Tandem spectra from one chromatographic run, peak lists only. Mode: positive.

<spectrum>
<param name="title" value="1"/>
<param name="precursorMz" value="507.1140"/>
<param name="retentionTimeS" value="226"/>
<Mz>193.0506 153.0200 194.0538 181.0488</Mz>
<I>100.0 18.0 11.9 5.1</I>
</spectrum>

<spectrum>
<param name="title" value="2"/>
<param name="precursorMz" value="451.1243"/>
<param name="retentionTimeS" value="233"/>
<Mz>287.0555 289.0677 288.0571 169.0112</Mz>
<I>100.0 15.8 14.1 4.2</I>
</spectrum>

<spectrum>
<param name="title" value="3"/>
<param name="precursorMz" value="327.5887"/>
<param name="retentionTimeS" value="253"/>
<Mz>311.0803 273.0289 181.0499 137.0184 255.0160 293.0663 275.0588 146.0229 312.0863 170.0238 237.0054 207.0248 85.0285 190.9875 128.0099 179.0394 155.0192 162.0274</Mz>
<I>100.0 42.5 38.1 32.9 25.1 18.5 15.8 14.5 11.3 10.0 9.9 9.5 9.0 8.7 8.5 7.0 6.2 5.9</I>
</spectrum>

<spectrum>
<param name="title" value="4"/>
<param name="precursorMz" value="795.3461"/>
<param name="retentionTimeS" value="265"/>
<Mz>640.2512 510.2273 501.1893 763.3143 601.2654 622.2407 641.2515 499.1703 672.2798 533.2122 511.2260 764.3228 745.3078 795.3472 633.2905 602.2701 371.1645 623.2421</Mz>
<I>100.0 92.5 74.2 69.5 63.3 53.9 47.3 42.5 41.8 39.9 36.3 35.3 33.0 32.5 31.8 26.9 26.7 24.6</I>
</spectrum>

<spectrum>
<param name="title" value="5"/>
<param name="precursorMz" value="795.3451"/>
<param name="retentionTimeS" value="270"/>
<Mz>763.3218 640.2495 337.1194 339.1337 371.1623 601.2661 672.2714 501.1888 764.3190 478.1972 460.1869 369.1476 795.3478 673.2773 641.2450 499.1706 370.1523 502.1931</Mz>
<I>100.0 82.6 68.2 65.4 62.0 60.7 60.0 59.6 44.6 43.1 38.8 36.2 34.5 34.1 32.8 29.8 24.2 24.2</I>
</spectrum>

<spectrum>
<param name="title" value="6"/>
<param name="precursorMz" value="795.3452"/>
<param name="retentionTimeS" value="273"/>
<Mz>339.1340 763.3182 764.3204 460.1876 601.2657 337.1190 371.1603 340.1385 640.2501 478.1965 641.2551 338.1250 461.1927 602.2699 795.3432 765.3247 297.1237 642.2612</Mz>
<I>100.0 98.6 50.6 43.6 40.6 30.4 25.0 24.1 23.0 22.9 19.6 17.8 15.4 14.4 13.3 12.2 11.2 11.1</I>
</spectrum>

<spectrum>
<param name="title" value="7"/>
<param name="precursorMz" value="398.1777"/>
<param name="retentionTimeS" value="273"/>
<Mz>181.0495 339.1353 223.0959 371.1617 182.0541 235.1715 338.1273 337.1237 340.1410 309.1265 271.1442 279.1131 275.0925 297.1240 166.0823 235.0993 164.0683 298.1306</Mz>
<I>100.0 35.2 15.9 15.2 13.0 10.7 8.5 8.3 7.8 7.4 6.6 6.6 6.3 5.8 5.3 5.1 4.7 4.1</I>
</spectrum>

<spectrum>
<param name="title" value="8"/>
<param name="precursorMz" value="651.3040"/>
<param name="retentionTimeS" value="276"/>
<Mz>337.1146 338.1269 339.1369 153.0187 494.2259 369.1463 462.2022 436.2224 371.1606 311.1395 495.2287 286.1218 340.1391 460.1833 368.1367 508.2055 370.1532 285.1237</Mz>
<I>100.0 61.9 48.1 47.5 39.0 34.1 30.4 21.2 19.3 17.7 16.0 15.8 15.4 15.0 14.8 14.4 13.9 13.5</I>
</spectrum>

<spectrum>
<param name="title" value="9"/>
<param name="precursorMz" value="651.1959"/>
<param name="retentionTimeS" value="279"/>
<Mz>153.0192 337.1131 599.2477 339.1337 319.1208 297.0625 171.0305 338.1262 460.1933 494.1960 617.2631 287.1036 526.2178 371.1609 387.1580 369.1468 303.1359 370.1380</Mz>
<I>100.0 47.5 24.0 22.2 19.8 18.0 14.2 13.8 13.8 12.8 11.1 10.5 10.1 9.5 8.5 8.3 7.8 7.6</I>
</spectrum>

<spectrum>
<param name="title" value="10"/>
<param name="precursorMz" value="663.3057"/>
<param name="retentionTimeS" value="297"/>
<Mz>622.0287 508.2085 599.2455 153.0182 458.1701 540.2355 367.1304 509.2157 459.1772 369.1459 600.2593 368.1371 623.0348 399.1603 285.1269 303.1330 540.0098 147.0429</Mz>
<I>100.0 30.0 22.0 18.6 17.6 17.6 14.6 13.8 13.7 13.1 10.9 10.5 8.9 8.2 7.4 7.4 6.1 5.9</I>
</spectrum>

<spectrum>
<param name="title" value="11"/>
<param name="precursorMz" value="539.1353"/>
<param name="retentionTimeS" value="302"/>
<Mz>153.0181 207.0654 297.0597 225.0765 171.0310 127.0382 154.0183 181.0510 97.0242</Mz>
<I>100.0 23.8 10.6 9.5 9.0 7.7 5.7 5.4 5.0</I>
</spectrum>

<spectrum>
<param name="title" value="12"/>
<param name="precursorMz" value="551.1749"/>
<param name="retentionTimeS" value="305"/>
<Mz>153.0190 181.0490 237.1121 297.0610 171.0290 315.0723 154.0208</Mz>
<I>100.0 41.2 13.8 12.6 10.4 8.3 7.0</I>
</spectrum>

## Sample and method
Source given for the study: food metagenome
MS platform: maXis
Preparation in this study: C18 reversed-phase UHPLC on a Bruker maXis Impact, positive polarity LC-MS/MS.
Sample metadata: method: maXis Impact C18 RP-UHPLC positive mode; setting: food; material: strawberry guava
Data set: GFOP CMI workshop test data
